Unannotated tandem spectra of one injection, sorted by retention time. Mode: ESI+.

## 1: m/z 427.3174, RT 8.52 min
57.0700=20 / 69.0697=100 / 81.0696=19 / 83.0852=35 / 95.0852=20 /
97.0645=21 / 107.0851=14 / 109.1008=15 / 161.1318=19 / 409.3074=14

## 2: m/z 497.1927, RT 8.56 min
219.0669=15 / 240.0154=24 / 284.0415=30 / 307.0573=12 / 412.1396=28 /
446.1447=24 / 456.1665=100 / 457.1697=13 / 474.1764=66 / 497.1927=68

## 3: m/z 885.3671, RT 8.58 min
71.0865=6 / 99.0816=6 / 506.1214=100 / 507.1264=30 / 524.1319=28 /
525.1364=7 / 849.3456=5 / 867.3564=16 / 868.3598=6 / 885.3632=25

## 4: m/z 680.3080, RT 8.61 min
364.0701=16 / 412.1554=42 / 421.1403=14 / 438.1428=24 / 447.1181=14 /
465.1301=100 / 609.2592=95 / 610.2626=17 / 637.2904=28 / 680.3082=42

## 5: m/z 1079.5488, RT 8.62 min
412.1552=35 / 438.1422=21 / 440.1873=11 / 465.1300=85 / 483.2049=11 /
609.2589=98 / 610.2620=20 / 637.2910=31 / 680.3080=100 / 681.3110=22

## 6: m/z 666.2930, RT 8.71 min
398.1399=17 / 407.1253=14 / 412.1555=24 / 424.1274=23 / 451.1146=100 /
452.1179=12 / 595.2445=83 / 596.2474=18 / 623.2748=24 / 666.2896=35

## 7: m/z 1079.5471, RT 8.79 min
184.0726=12 / 412.1551=36 / 438.1421=21 / 440.1870=11 / 465.1298=87 /
609.2587=100 / 610.2617=18 / 637.2905=29 / 680.3075=98 / 681.3110=21

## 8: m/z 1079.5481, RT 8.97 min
184.0726=16 / 412.1549=36 / 421.1400=11 / 438.1418=21 / 465.1297=88 /
609.2585=100 / 610.2615=20 / 637.2908=31 / 680.3074=96 / 681.3110=21

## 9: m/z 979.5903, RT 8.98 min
306.2775=2 / 347.0930=3 / 365.1033=6 / 421.1293=3 / 537.3010=36 /
538.3041=5 / 699.3515=46 / 700.3546=8 / 817.5381=5 / 979.5903=100

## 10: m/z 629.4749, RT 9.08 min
67.0542=77 / 71.0854=60 / 81.0697=94 / 93.0696=61 / 95.0853=80 /
133.1008=72 / 141.0906=62 / 275.1997=100 / 277.2153=73 / 629.4690=63

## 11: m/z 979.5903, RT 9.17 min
184.0727=4 / 337.2722=3 / 339.2880=6 / 537.3016=30 / 538.3048=5 /
685.3730=4 / 699.3522=44 / 700.3555=8 / 817.5397=6 / 979.5917=100

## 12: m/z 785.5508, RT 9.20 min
86.0961=10 / 95.0852=4 / 124.9994=4 / 135.1164=3 / 184.0727=100 /
185.0763=4 / 349.2511=4 / 367.2616=11 / 385.2722=29 / 386.2755=5

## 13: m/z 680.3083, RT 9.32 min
364.0703=15 / 412.1553=41 / 421.1402=15 / 438.1426=24 / 465.1302=100 /
466.1330=14 / 609.2592=93 / 610.2623=21 / 637.2908=27 / 680.3082=41

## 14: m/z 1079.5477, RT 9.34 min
184.0727=12 / 412.1553=34 / 438.1423=20 / 465.1302=81 / 483.2053=11 /
609.2590=99 / 610.2619=19 / 637.2910=31 / 680.3081=100 / 681.3111=25

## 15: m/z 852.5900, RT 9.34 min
81.0697=2 / 220.0937=50 / 221.0972=3 / 319.2231=15 / 337.2727=2 /
375.2490=5 / 655.4876=100 / 656.4910=26 / 852.5901=38

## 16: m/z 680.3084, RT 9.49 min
364.0706=14 / 412.1555=40 / 421.1405=14 / 438.1429=24 / 440.1877=13 /
465.1303=100 / 609.2593=100 / 610.2628=22 / 637.2910=29 / 680.3088=44

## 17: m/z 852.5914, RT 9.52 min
67.0541=2 / 81.0697=3 / 95.0853=3 / 220.0938=45 / 221.0973=2 /
319.2231=8 / 375.2490=3 / 655.4879=100 / 656.4915=25 / 852.5914=35

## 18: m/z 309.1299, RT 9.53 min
55.0544=1 / 59.0492=3 / 69.0697=1 / 69.9473=2 / 70.0650=1 /
81.0698=1 / 95.0852=1 / 109.1008=1 / 136.0614=1 / 309.1297=100

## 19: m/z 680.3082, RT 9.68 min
364.0705=13 / 412.1555=38 / 421.1402=13 / 438.1427=21 / 465.1303=100 /
466.1335=14 / 609.2593=81 / 610.2628=18 / 637.2906=24 / 680.3083=34

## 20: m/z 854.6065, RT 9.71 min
81.0697=3 / 95.0853=3 / 220.0937=49 / 221.0971=3 / 319.2232=6 /
321.2387=5 / 377.2646=2 / 657.5037=100 / 658.5068=25 / 854.6058=38

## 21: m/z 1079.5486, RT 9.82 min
412.1555=39 / 438.1422=21 / 465.1302=88 / 483.2057=15 / 609.2590=100 /
610.2626=18 / 637.2913=29 / 662.2993=13 / 680.3081=91 / 681.3113=24

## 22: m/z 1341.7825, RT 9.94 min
412.1555=81 / 430.1660=41 / 484.2126=100 / 501.2157=52 / 502.2223=63 /
525.2394=37 / 841.4400=45 / 894.4789=34 / 912.4906=65 / 913.4933=41

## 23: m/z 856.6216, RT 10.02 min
95.0852=4 / 220.0938=48 / 221.0972=4 / 321.2390=11 / 339.2874=4 /
377.2652=4 / 658.5060=5 / 659.5192=100 / 660.5227=25 / 856.6211=35

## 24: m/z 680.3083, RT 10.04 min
364.0705=12 / 412.1556=34 / 421.1404=14 / 438.1428=20 / 465.1303=100 /
466.1326=12 / 609.2594=80 / 610.2623=16 / 637.2905=24 / 680.3084=35

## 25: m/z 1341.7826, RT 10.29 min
412.1554=74 / 430.1660=40 / 484.2127=94 / 501.2157=65 / 502.2227=63 /
525.2393=42 / 841.4399=69 / 869.4716=31 / 894.4797=55 / 912.4905=100

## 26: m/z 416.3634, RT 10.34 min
150.0671=30 / 151.0749=100 / 152.0824=11 / 156.1015=3 / 164.0827=4 /
177.0905=5 / 191.1062=27 / 200.0912=9 / 398.2680=7 / 416.3634=51

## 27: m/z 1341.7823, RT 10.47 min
412.1555=76 / 430.1662=45 / 484.2127=99 / 501.2156=69 / 502.2229=64 /
525.2393=43 / 841.4398=67 / 869.4719=30 / 894.4795=52 / 912.4904=100

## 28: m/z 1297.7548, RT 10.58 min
412.1556=51 / 484.2127=65 / 501.2163=34 / 502.2234=35 / 525.2392=31 /
841.4398=60 / 869.4711=28 / 894.4788=25 / 912.4901=100 / 913.4930=29

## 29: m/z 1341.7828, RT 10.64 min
412.1556=52 / 430.1661=32 / 484.2126=68 / 501.2157=58 / 502.2229=43 /
525.2393=32 / 841.4398=59 / 869.4720=25 / 894.4793=53 / 912.4905=100

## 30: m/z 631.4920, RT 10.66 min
362.1869=16 / 418.2494=42 / 419.2539=6 / 474.3117=100 / 475.3155=18 /
530.3747=44 / 531.3780=10 / 586.4364=39 / 587.4402=10 / 631.4857=29

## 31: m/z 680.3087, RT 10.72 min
412.1552=35 / 421.1403=15 / 438.1421=17 / 440.1873=13 / 465.1305=100 /
466.1336=14 / 609.2595=53 / 610.2632=12 / 637.2904=15 / 680.3087=18

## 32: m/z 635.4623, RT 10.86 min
81.0695=1 / 95.0852=1 / 163.0361=13 / 277.2144=2 / 341.3035=1 /
495.4159=45 / 496.4191=8 / 617.5129=1 / 635.4617=100

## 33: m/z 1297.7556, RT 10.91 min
412.1556=71 / 484.2126=100 / 501.2152=42 / 502.2232=60 / 525.2394=47 /
609.2974=25 / 841.4406=64 / 869.4730=30 / 912.4907=91 / 913.4932=26

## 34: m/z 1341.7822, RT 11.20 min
412.1559=52 / 430.1663=31 / 484.2131=70 / 501.2160=58 / 502.2232=41 /
525.2396=30 / 841.4403=59 / 869.4725=25 / 894.4800=52 / 912.4913=100

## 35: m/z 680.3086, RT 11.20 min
364.0714=11 / 412.1560=33 / 421.1410=13 / 438.1428=15 / 440.1878=13 /
465.1306=100 / 466.1346=12 / 609.2597=51 / 637.2905=15 / 680.3106=15

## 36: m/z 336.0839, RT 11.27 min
211.0004=12 / 229.9587=100 / 233.9897=11 / 238.9955=31 / 257.0063=9 /
257.0799=18 / 280.0224=9 / 295.0579=13 / 313.0683=32 / 336.0841=25

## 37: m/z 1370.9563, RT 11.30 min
383.1390=12 / 439.2015=42 / 495.2641=100 / 496.2675=23 / 551.3267=56 /
552.3302=14 / 607.3888=43 / 608.3922=13 / 663.4507=68 / 664.4543=23

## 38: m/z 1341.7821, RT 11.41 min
412.1556=52 / 430.1663=26 / 484.2129=64 / 501.2158=49 / 502.2228=38 /
525.2398=24 / 841.4401=53 / 894.4798=49 / 912.4907=100 / 913.4933=24

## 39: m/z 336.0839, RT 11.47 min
211.0003=12 / 229.9589=100 / 233.9908=14 / 238.9955=34 / 257.0059=10 /
257.0803=8 / 280.0214=8 / 295.0576=14 / 313.0683=29 / 336.0836=27

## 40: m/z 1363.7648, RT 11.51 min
236.0888=26 / 412.1555=48 / 484.2131=55 / 502.2230=36 / 525.2408=23 /
841.4402=29 / 912.4897=31 / 934.4761=22 / 935.4783=27 / 1363.7632=100

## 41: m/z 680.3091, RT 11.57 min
412.1556=28 / 421.1398=12 / 438.1400=16 / 439.2020=17 / 465.1306=100 /
466.1361=13 / 495.2637=27 / 609.2596=49 / 637.2880=15 / 680.3062=20

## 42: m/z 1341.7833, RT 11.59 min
412.1559=79 / 430.1665=41 / 484.2130=95 / 501.2159=63 / 502.2232=57 /
525.2393=46 / 841.4402=66 / 869.4719=32 / 894.4797=56 / 912.4913=100

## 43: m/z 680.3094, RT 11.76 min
336.0750=12 / 412.1557=35 / 421.1430=16 / 438.1444=12 / 465.1306=100 /
466.1351=13 / 495.2615=13 / 609.2579=51 / 637.2852=15 / 680.3102=22

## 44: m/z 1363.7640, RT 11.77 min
412.1552=51 / 484.2128=62 / 502.2231=41 / 525.2381=28 / 697.3108=21 /
769.3831=21 / 841.4386=33 / 912.4903=30 / 935.4835=22 / 1363.7614=100

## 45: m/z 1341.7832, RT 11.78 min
412.1558=74 / 430.1660=36 / 484.2128=100 / 501.2159=46 / 502.2223=61 /
525.2396=38 / 841.4390=44 / 894.4800=31 / 912.4907=65 / 913.4937=45

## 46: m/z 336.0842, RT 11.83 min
187.9845=8 / 211.0005=9 / 229.9588=100 / 233.9902=14 / 238.9954=32 /
257.0062=9 / 257.0798=13 / 295.0577=18 / 313.0680=35 / 336.0843=38

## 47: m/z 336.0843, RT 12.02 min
187.9848=9 / 211.0005=10 / 229.9588=100 / 233.9901=16 / 238.9954=33 /
257.0060=11 / 280.0219=10 / 295.0576=18 / 313.0683=34 / 336.0842=36

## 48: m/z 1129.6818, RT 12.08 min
347.0936=5 / 509.1459=6 / 523.3220=4 / 567.1871=5 / 685.3738=2 /
845.4086=4 / 846.4132=3 / 847.4246=25 / 848.4280=6 / 1129.6810=100

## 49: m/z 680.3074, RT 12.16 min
288.0523=11 / 364.0703=12 / 412.1557=35 / 421.1396=12 / 438.1441=11 /
465.1304=100 / 609.2601=56 / 610.2626=14 / 637.2911=19 / 680.3105=19

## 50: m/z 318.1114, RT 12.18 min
236.0576=5 / 254.0688=11 / 272.0799=100 / 273.0834=6 / 277.0850=10 /
290.0903=28 / 295.0956=43 / 296.0988=4 / 313.1062=5 / 318.1118=15

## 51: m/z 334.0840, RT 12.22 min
158.9735=13 / 176.9840=7 / 252.0304=9 / 270.0416=81 / 287.0554=8 /
288.0521=88 / 293.0574=100 / 294.0604=10 / 311.0679=25 / 334.0839=42

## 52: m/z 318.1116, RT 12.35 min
244.8592=28 / 253.8795=11 / 254.0687=12 / 254.8435=30 / 272.0798=100 /
272.8541=70 / 276.8963=13 / 290.0905=33 / 295.0955=27 / 295.8681=21

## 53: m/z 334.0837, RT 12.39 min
158.9734=12 / 252.0301=8 / 270.0415=70 / 271.0442=5 / 288.0520=74 /
289.0552=5 / 293.0573=100 / 294.0605=8 / 311.0678=26 / 334.0837=13

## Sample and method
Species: Alternaria
Mass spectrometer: Q Exactive
Sample: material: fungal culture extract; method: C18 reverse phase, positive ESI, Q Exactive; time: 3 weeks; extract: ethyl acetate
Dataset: Chemical and Genetic Fungal Diversity
Repository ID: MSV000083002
